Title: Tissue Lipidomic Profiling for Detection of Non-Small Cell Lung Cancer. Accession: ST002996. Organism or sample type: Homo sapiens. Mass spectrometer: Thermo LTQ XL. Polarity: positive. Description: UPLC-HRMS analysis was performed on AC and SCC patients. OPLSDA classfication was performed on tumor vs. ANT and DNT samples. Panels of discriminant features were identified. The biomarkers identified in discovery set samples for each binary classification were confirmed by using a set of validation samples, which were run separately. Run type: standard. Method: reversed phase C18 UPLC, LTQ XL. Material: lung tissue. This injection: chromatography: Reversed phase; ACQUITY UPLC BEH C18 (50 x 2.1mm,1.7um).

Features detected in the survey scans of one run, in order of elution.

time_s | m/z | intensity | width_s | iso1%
613 | 178.1231 | 2.4e3 | 47 | -
613 | 157.1322 | 2.0e3 | 25 | -
613 | 370.2920 | 2.0e3 | 48 | -
613 | 250.1755 | 1.9e3 | 15 | -
613 | 142.9372 | 1.6e3 | 52 | -
613 | 169.1249 | 1.5e3 | 7 | -
613 | 275.2757 | 1.1e3 | 9 | -
613 | 283.9301 | 8.5e2 | 9 | -
614 | 95.0592 | 1.7e3 | 5 | -
614 | 181.1321 | 1.3e3 | 6 | -
615 | 328.2865 | 6.0e3 | 35 | -
615 | 116.0807 | 1.9e3 | 15 | -
615 | 268.0770 | 1.5e3 | 6 | -
615 | 159.1118 | 1.4e3 | 7 | -
615 | 393.2889 | 1.4e3 | 6 | -
615 | 111.0544 | 1.0e3 | 13 | -
616 | 141.1550 | 2.6e3 | 17 | -
616 | 98.0954 | 2.1e3 | 19 | -
616 | 174.1284 | 1.4e3 | 12 | -
616 | 113.0699 | 1.2e3 | 7 | -
616 | 167.1161 | 9.7e2 | 10 | -
617 | 197.3362 | 8.5e3 | 5 | -
617 | 199.2404 | 5.7e3 | 17 | -
617 | 618.9680 | 2.7e3 | 13 | -
617 | 125.0698 | 2.6e3 | 16 | -
617 | 429.3906 | 2.6e3 | 21 | -
617 | 121.9732 | 2.0e3 | 13 | -
617 | 122.0799 | 1.7e3 | 8 | -
617 | 202.1422 | 1.7e3 | 7 | -
617 | 314.2669 | 1.3e3 | 8 | -
618 | 431.3860 | 3.0e3 | 66 | -
618 | 96.0796 | 2.1e3 | 9 | -
618 | 189.0956 | 1.9e3 | 9 | -
618 | 192.1369 | 1.8e3 | 7 | -
619 | 90.9756 | 2.0e4 | 51 | -
619 | 338.3277 | 2.3e3 | 8 | -
619 | 244.1914 | 1.8e3 | 9 | -
619 | 132.0021 | 1.6e3 | 27 | -
619 | 60.4476 | 1.4e3 | 43 | -
620 | 195.1215 | 3.5e4 | 31 | -
620 | 96.0466 | 7.2e3 | 28 | -
620 | 121.1188 | 2.8e3 | 11 | -
620 | 401.3710 | 2.6e3 | 9 | -
620 | 236.1112 | 2.1e3 | 21 | -
620 | 143.0803 | 1.8e3 | 70 | -
620 | 413.2625 | 1.8e3 | 10 | -
620 | 97.0750 | 1.6e3 | 6 | -
620 | 156.1009 | 1.2e3 | 8 | -
621 | 373.3443 | 7.0e3 | 10 | -
621 | 1229.8607 | 2.7e3 | 7 | -
621 | 190.1062 | 1.3e3 | 8 | -
622 | 138.0516 | 3.7e3 | 12 | -
622 | 429.4151 | 3.0e3 | 7 | -
622 | 64.0157 | 2.7e3 | 6 | -
622 | 460.2650 | 1.9e3 | 22 | -
622 | 170.0661 | 1.9e3 | 5 | -
622 | 246.2407 | 1.8e3 | 14 | -
622 | 178.1578 | 1.5e3 | 6 | -
622 | 680.4781 | 1.5e3 | 14 | -
623 | 58.1783 | 3.3e4 | 4 | -
623 | 151.0954 | 2.5e4 | 20 | -
623 | 125.9852 | 4.6e3 | 11 | -
623 | 280.1640 | 4.0e3 | 14 | -
624 | 105.0411 | 5.4e3 | 10 | -
624 | 116.1059 | 2.9e3 | 9 | -
624 | 684.1970 | 2.6e3 | 17 | -
625 | 86.0954 | 5.6e3 | 6 | -
625 | 256.1762 | 3.7e3 | 13 | -
625 | 80.0235 | 3.4e3 | 45 | -
625 | 172.1511 | 3.2e3 | 23 | -
625 | 104.1139 | 2.0e3 | 6 | -
625 | 188.1267 | 2.0e3 | 57 | -
625 | 186.1478 | 1.8e3 | 18 | -
626 | 88.0746 | 4.0e4 | 42 | -
626 | 167.0116 | 1.6e4 | 73 | -
626 | 522.5747 | 1.1e4 | 6 | -
626 | 197.3377 | 1.0e4 | 10 | -
626 | 170.0650 | 5.0e3 | 5 | -
626 | 330.3338 | 4.4e3 | 15 | -
626 | 338.3308 | 3.6e3 | 27 | -
626 | 144.1017 | 2.4e3 | 7 | -
626 | 117.1012 | 2.4e3 | 22 | -
626 | 1229.9075 | 2.1e3 | 5 | -
626 | 53.9891 | 2.1e3 | 13 | -
626 | 58.0651 | 1.9e3 | 18 | -
626 | 53.9837 | 1.5e3 | 38 | -
626 | 60.4478 | 1.4e3 | 7 | -
627 | 523.5785 | 7.4e3 | 7 | -
627 | 306.2406 | 3.5e3 | 6 | -
627 | 237.0920 | 3.0e3 | 14 | -
627 | 905.9307 | 2.9e3 | 18 | -
627 | 386.3541 | 2.8e3 | 10 | -
627 | 522.5217 | 2.4e3 | 10 | -
627 | 88.5518 | 2.3e3 | 42 | -
628 | 522.6273 | 7.9e3 | 19 | -
628 | 522.5545 | 7.4e3 | 12 | 37
628 | 522.6526 | 4.5e3 | 13 | -
628 | 136.0743 | 3.1e3 | 20 | -
628 | 116.0807 | 2.5e3 | 5 | -
628 | 164.1438 | 2.2e3 | 12 | -
628 | 457.4371 | 2.2e3 | 17 | -
628 | 88.5542 | 2.2e3 | 9 | -
628 | 53.9844 | 1.9e3 | 7 | -
629 | 800.7425 | 4.9e3 | 13 | -
629 | 522.5252 | 4.5e3 | 17 | -
629 | 522.6635 | 3.4e3 | 14 | -
629 | 274.2758 | 2.7e3 | 14 | -
629 | 158.9639 | 2.7e3 | 9 | -
629 | 53.9782 | 2.4e3 | 10 | -
629 | 523.6407 | 2.3e3 | 10 | -
629 | 130.9008 | 1.9e3 | 18 | -
629 | 466.2260 | 1.8e3 | 9 | -
630 | 523.5795 | 8.5e3 | 16 | -
630 | 273.4881 | 6.8e3 | 29 | -
630 | 58.2896 | 4.3e3 | 8 | -
630 | 191.0418 | 1.8e3 | 37 | -
630 | 69.6357 | 1.8e3 | 23 | -
630 | 53.9740 | 1.5e3 | 6 | -
631 | 130.6500 | 4.3e3 | 18 | -
631 | 115.1222 | 2.3e3 | 10 | -
631 | 350.2641 | 1.6e3 | 9 | -
632 | 78.0903 | 1.9e4 | 27 | -
632 | 199.2429 | 7.4e3 | 20 | -
632 | 796.9654 | 4.9e3 | 56 | -
632 | 523.6302 | 4.1e3 | 14 | -
632 | 168.1236 | 3.8e3 | 13 | -
632 | 205.0732 | 3.0e3 | 59 | -
632 | 65.0181 | 2.6e3 | 24 | -
632 | 177.0342 | 2.1e3 | 17 | -
632 | 120.0389 | 1.3e3 | 12 | -
633 | 522.5825 | 3.1e4 | 14 | -
633 | 522.6098 | 2.5e4 | 17 | 27
633 | 522.5751 | 2.3e4 | 10 | -
633 | 522.6149 | 1.5e4 | 13 | 44
633 | 523.6110 | 1.0e4 | 16 | -
633 | 213.0028 | 4.4e3 | 33 | -
633 | 199.2500 | 2.1e3 | 16 | -
634 | 100.1109 | 2.4e4 | 4 | -
634 | 197.3373 | 1.1e4 | 6 | -
634 | 525.6018 | 8.4e3 | 16 | -
634 | 199.2408 | 7.0e3 | 10 | -
634 | 618.9634 | 4.1e3 | 15 | -
634 | 241.7854 | 2.6e3 | 26 | -
634 | 302.3029 | 2.6e3 | 44 | -
634 | 53.5446 | 2.2e3 | 31 | -
634 | 755.4750 | 1.9e3 | 18 | -
635 | 373.3443 | 6.0e3 | 6 | -
635 | 429.8376 | 4.7e3 | 19 | -
635 | 522.5451 | 3.7e3 | 11 | -
635 | 967.1324 | 3.5e3 | 33 | -
635 | 88.5528 | 2.4e3 | 24 | -
635 | 524.6356 | 2.2e3 | 11 | -
635 | 306.2397 | 2.1e3 | 8 | -
635 | 152.9458 | 2.1e3 | 26 | -
635 | 161.1061 | 2.0e3 | 17 | -
635 | 338.3179 | 1.9e3 | 14 | -
635 | 407.3296 | 1.8e3 | 13 | -
635 | 189.0957 | 1.8e3 | 9 | -
636 | 522.6332 | 7.4e3 | 17 | -
636 | 80.9467 | 6.6e3 | 7 | -
636 | 178.1231 | 2.7e3 | 29 | -
636 | 360.1775 | 1.5e3 | 6 | -
637 | 161.0704 | 4.1e3 | 6 | -
637 | 60.4468 | 1.6e3 | 31 | -
637 | 154.7429 | 1.4e3 | 10 | -
638 | 197.3339 | 9.9e3 | 8 | -
638 | 171.1498 | 5.5e3 | 26 | -
638 | 121.1191 | 5.2e3 | 9 | -
638 | 105.0411 | 4.7e3 | 41 | -
638 | 58.0675 | 2.3e3 | 9 | -
638 | 197.2543 | 1.9e3 | 8 | -
638 | 199.2526 | 1.8e3 | 22 | -
638 | 135.0017 | 1.7e3 | 7 | -
639 | 88.0746 | 3.7e4 | 24 | -
639 | 88.1110 | 1.0e4 | 26 | -
639 | 326.2662 | 4.2e3 | 49 | -
641 | 113.1061 | 8.3e3 | 22 | -
641 | 328.2865 | 5.9e3 | 10 | -
641 | 522.6375 | 4.0e3 | 10 | -
641 | 429.8436 | 3.9e3 | 18 | -
641 | 280.1640 | 3.8e3 | 8 | -
641 | 318.2977 | 2.2e3 | 6 | -
641 | 284.2933 | 1.9e3 | 18 | -
641 | 133.1040 | 1.8e3 | 15 | -
641 | 272.2205 | 1.6e3 | 15 | -
642 | 90.0903 | 2.9e4 | 44 | -
642 | 967.1429 | 3.0e3 | 18 | -
642 | 618.9730 | 2.7e3 | 18 | -
642 | 182.9836 | 2.3e3 | 6 | -
642 | 315.8047 | 2.1e3 | 18 | -
642 | 53.9817 | 1.8e3 | 29 | -
643 | 431.3857 | 2.7e3 | 59 | -
643 | 330.3370 | 2.2e3 | 15 | -
643 | 149.0218 | 1.8e3 | 24 | -
643 | 143.0805 | 1.5e3 | 24 | -
643 | 191.0430 | 1.3e3 | 17 | -
644 | 432.2356 | 2.6e3 | 34 | -
644 | 429.4139 | 2.4e3 | 15 | -
644 | 142.9373 | 2.1e3 | 16 | -
644 | 137.0457 | 1.2e3 | 7 | -
645 | 70.9343 | 3.6e3 | 50 | -
645 | 241.7886 | 2.1e3 | 11 | -
645 | 279.1513 | 2.0e3 | 22 | -
645 | 53.9856 | 1.9e3 | 21 | -
645 | 178.1574 | 1.5e3 | 7 | -
645 | 1142.2763 | 1.4e3 | 16 | -
646 | 386.3508 | 4.6e3 | 12 | -
646 | 86.0589 | 2.5e3 | 26 | -
646 | 131.1168 | 2.1e3 | 8 | -
646 | 204.1216 | 2.1e3 | 10 | -
646 | 186.9794 | 1.4e3 | 9 | -
646 | 53.5450 | 1.3e3 | 19 | -
647 | 429.3907 | 2.3e3 | 18 | -
647 | 88.5533 | 2.1e3 | 19 | -
647 | 197.2402 | 1.7e3 | 4 | -
647 | 339.3326 | 1.3e3 | 11 | -
647 | 282.9271 | 1.3e3 | 18 | -
648 | 90.0538 | 1.7e4 | 30 | -
648 | 205.0865 | 3.2e3 | 9 | -
648 | 127.0852 | 1.5e3 | 27 | -
649 | 199.2438 | 5.9e3 | 15 | -
649 | 158.9633 | 4.1e3 | 20 | -
649 | 708.5050 | 2.1e3 | 39 | -
649 | 279.1643 | 2.0e3 | 18 | -
649 | 144.0643 | 1.9e3 | 8 | -
651 | 384.3539 | 4.0e3 | 39 | -
651 | 104.1059 | 2.3e3 | 11 | -
651 | 97.0387 | 2.1e3 | 15 | -
651 | 213.0046 | 2.0e3 | 7 | -
651 | 255.1938 | 1.9e3 | 12 | -
651 | 201.1111 | 1.4e3 | 10 | -
651 | 53.5460 | 1.2e3 | 21 | -
652 | 436.3438 | 1.1e4 | 27 | -
652 | 392.2889 | 5.3e3 | 23 | -
652 | 236.1110 | 1.9e3 | 20 | -
653 | 118.0853 | 4.7e4 | 5 | -
653 | 197.3266 | 7.7e3 | 23 | -
653 | 338.3225 | 2.8e3 | 8 | -
653 | 164.1440 | 2.4e3 | 22 | -
653 | 383.3968 | 2.2e3 | 11 | -
653 | 122.0799 | 2.2e3 | 58 | -
654 | 176.1055 | 2.8e3 | 60 | -
654 | 241.7870 | 1.6e3 | 8 | -
654 | 174.1108 | 1.5e3 | 16 | -
655 | 125.9849 | 4.2e3 | 51 | -
655 | 524.6057 | 3.7e3 | 12 | -
655 | 1230.0192 | 2.4e3 | 16 | -
655 | 177.1007 | 2.2e3 | 23 | -
655 | 234.1318 | 2.0e3 | 26 | -
655 | 320.9680 | 1.5e3 | 17 | -
655 | 137.0457 | 1.3e3 | 6 | -
655 | 53.9880 | 1.3e3 | 12 | -
656 | 111.0905 | 1.5e4 | 109 | -
656 | 96.0465 | 7.3e3 | 15 | -
656 | 796.9738 | 3.6e3 | 6 | -
656 | 102.0927 | 2.4e3 | 5 | -
656 | 139.1216 | 2.1e3 | 17 | -
656 | 329.2887 | 1.9e3 | 12 | -
656 | 328.2606 | 1.6e3 | 10 | -
656 | 117.1455 | 1.2e3 | 14 | -
656 | 68.7761 | 1.1e3 | 9 | -
657 | 250.1743 | 1.6e3 | 21 | -
657 | 157.1325 | 1.4e3 | 16 | -
657 | 76.0746 | 1.0e3 | 9 | -
657 | 755.4763 | 1.0e3 | 7 | -
658 | 338.3433 | 4.8e3 | 32 | -
658 | 384.3334 | 4.0e3 | 31 | -
658 | 158.0800 | 2.1e3 | 49 | -
658 | 289.2259 | 1.7e3 | 18 | -
658 | 241.7909 | 1.5e3 | 8 | -
658 | 95.0593 | 1.3e3 | 9 | -
659 | 148.0763 | 1.3e3 | 12 | -
659 | 170.1164 | 1.2e3 | 9 | -
659 | 194.1182 | 1.0e3 | 8 | -
660 | 60.0435 | 2.3e4 | 39 | -
660 | 110.0589 | 4.4e3 | 33 | -
660 | 161.1059 | 1.5e3 | 14 | -
660 | 60.4486 | 1.2e3 | 13 | -
661 | 197.3302 | 6.7e3 | 3 | -
661 | 328.2867 | 5.2e3 | 24 | -
661 | 429.8510 | 3.2e3 | 11 | -
661 | 144.1017 | 2.4e3 | 14 | -
661 | 132.0019 | 1.8e3 | 14 | -
661 | 268.0773 | 1.7e3 | 17 | -
661 | 315.8112 | 1.5e3 | 14 | -
661 | 524.6359 | 1.3e3 | 12 | -
662 | 151.0958 | 2.5e4 | 6 | -
662 | 597.5950 | 4.2e3 | 19 | -
662 | 86.0954 | 2.8e3 | 5 | -
662 | 109.0748 | 1.5e3 | 16 | -
662 | 279.0915 | 1.5e3 | 6 | -
663 | 61.0639 | 5.5e4 | 14 | -
663 | 596.6005 | 7.6e3 | 11 | -
663 | 114.0902 | 5.2e3 | 19 | -
663 | 429.4136 | 2.1e3 | 15 | -
663 | 116.0807 | 1.6e3 | 8 | -
663 | 196.1245 | 1.5e3 | 15 | -
664 | 199.2446 | 5.1e3 | 26 | -
664 | 143.1166 | 2.4e3 | 61 | -
664 | 88.5537 | 1.8e3 | 52 | -
664 | 239.1497 | 1.5e3 | 8 | -
664 | 383.3957 | 1.4e3 | 4 | -
665 | 244.1912 | 1.6e3 | 8 | -
665 | 598.5983 | 1.2e3 | 10 | -
665 | 156.0798 | 9.6e2 | 8 | -
666 | 161.0702 | 6.1e3 | 8 | -
666 | 186.1473 | 2.0e3 | 40 | -
666 | 407.3286 | 1.8e3 | 31 | -
666 | 53.9789 | 1.7e3 | 14 | -
667 | 596.5919 | 1.3e4 | 15 | -
667 | 220.9327 | 2.9e3 | 17 | -
667 | 178.1575 | 2.1e3 | 14 | -
667 | 218.2101 | 1.4e3 | 16 | -
667 | 199.1942 | 1.1e3 | 12 | -
668 | 101.0698 | 5.5e3 | 14 | -
668 | 429.8581 | 3.1e3 | 7 | -
668 | 967.1637 | 2.6e3 | 14 | -
668 | 618.9861 | 2.3e3 | 14 | -
668 | 117.1011 | 1.8e3 | 44 | -
668 | 97.0749 | 1.8e3 | 24 | -
669 | 79.9886 | 5.4e3 | 16 | -
669 | 168.1236 | 4.6e3 | 21 | -
669 | 125.9853 | 4.4e3 | 21 | -
669 | 146.9790 | 3.0e3 | 36 | -
669 | 384.3582 | 2.7e3 | 29 | -
669 | 339.3417 | 2.3e3 | 22 | -
669 | 96.0796 | 2.2e3 | 20 | -
669 | 210.1320 | 2.2e3 | 53 | -
669 | 284.2925 | 2.0e3 | 18 | -
669 | 241.7947 | 1.9e3 | 21 | -
669 | 149.0220 | 1.7e3 | 11 | -
669 | 197.2433 | 1.5e3 | 8 | -
669 | 88.5512 | 1.4e3 | 29 | -
669 | 53.9756 | 1.2e3 | 14 | -
669 | 281.3197 | 1.1e3 | 8 | -
670 | 100.1110 | 3.6e4 | 134 | -
670 | 116.1422 | 2.1e4 | 83 | -
670 | 197.3230 | 7.8e3 | 12 | -
670 | 212.1500 | 3.8e3 | 14 | -
670 | 302.3029 | 2.5e3 | 25 | -
670 | 272.2204 | 1.8e3 | 6 | -
670 | 339.3457 | 1.6e3 | 18 | -
670 | 314.2670 | 1.5e3 | 7 | -
670 | 144.1370 | 1.4e3 | 7 | -
670 | 82.9438 | 1.4e3 | 18 | -
670 | 151.0336 | 1.2e3 | 9 | -
670 | 268.1029 | 1.2e3 | 10 | -
670 | 113.0697 | 1.2e3 | 4 | -
670 | 199.2537 | 1.1e3 | 9 | -
672 | 358.3694 | 2.1e3 | 5 | -
672 | 231.1144 | 1.9e3 | 27 | -
672 | 187.1065 | 1.5e3 | 15 | -
672 | 318.3013 | 1.5e3 | 8 | -
672 | 328.2609 | 1.3e3 | 12 | -
672 | 164.1435 | 1.3e3 | 7 | -
673 | 195.1215 | 3.8e4 | 24 | -
673 | 161.0696 | 6.3e3 | 21 | -
673 | 171.1499 | 4.5e3 | 7 | -
673 | 139.0490 | 1.7e3 | 18 | -
673 | 326.2701 | 1.4e3 | 12 | -
673 | 275.2758 | 1.3e3 | 23 | -
673 | 356.3496 | 1.3e3 | 9 | -
673 | 53.5470 | 9.8e2 | 5 | -
674 | 90.9756 | 2.0e4 | 85 | -
674 | 324.2182 | 8.1e3 | 5 | -
674 | 429.3897 | 2.2e3 | 30 | -
674 | 338.3203 | 2.0e3 | 22 | -
674 | 190.1233 | 1.7e3 | 8 | -
674 | 53.9815 | 1.3e3 | 8 | -
674 | 190.1062 | 1.2e3 | 6 | -
675 | 61.0639 | 5.7e4 | 7 | -
675 | 152.0701 | 1.1e4 | 6 | -
675 | 401.3705 | 2.8e3 | 12 | -
675 | 967.1636 | 2.5e3 | 8 | -
675 | 161.1059 | 1.9e3 | 26 | -
675 | 371.3239 | 1.7e3 | 5 | -
675 | 104.0866 | 1.5e3 | 22 | -
675 | 315.8108 | 1.4e3 | 7 | -
675 | 283.5411 | 9.8e2 | 7 | -
676 | 413.2629 | 2.4e3 | 38 | -
676 | 618.9861 | 2.2e3 | 7 | -
676 | 167.0133 | 2.1e3 | 15 | -
676 | 338.3326 | 2.1e3 | 7 | -
676 | 169.1251 | 1.6e3 | 19 | -
676 | 174.1112 | 1.5e3 | 16 | -
677 | 88.0746 | 3.5e4 | 25 | -
677 | 112.0496 | 2.8e3 | 32 | -
677 | 139.1217 | 2.5e3 | 15 | -
677 | 98.0953 | 2.1e3 | 41 | -
677 | 53.9807 | 1.3e3 | 6 | -
678 | 59.0482 | 1.9e4 | 91 | -
678 | 197.3317 | 7.4e3 | 6 | -
678 | 85.0577 | 6.1e3 | 66 | -
678 | 116.1058 | 3.1e3 | 33 | -
678 | 228.1963 | 2.9e3 | 37 | -
678 | 199.2347 | 2.3e3 | 13 | -
678 | 282.2781 | 2.1e3 | 13 | -
678 | 145.0957 | 1.2e3 | 13 | -
678 | 112.1112 | 1.1e3 | 5 | -
679 | 195.1216 | 3.0e4 | 5 | -
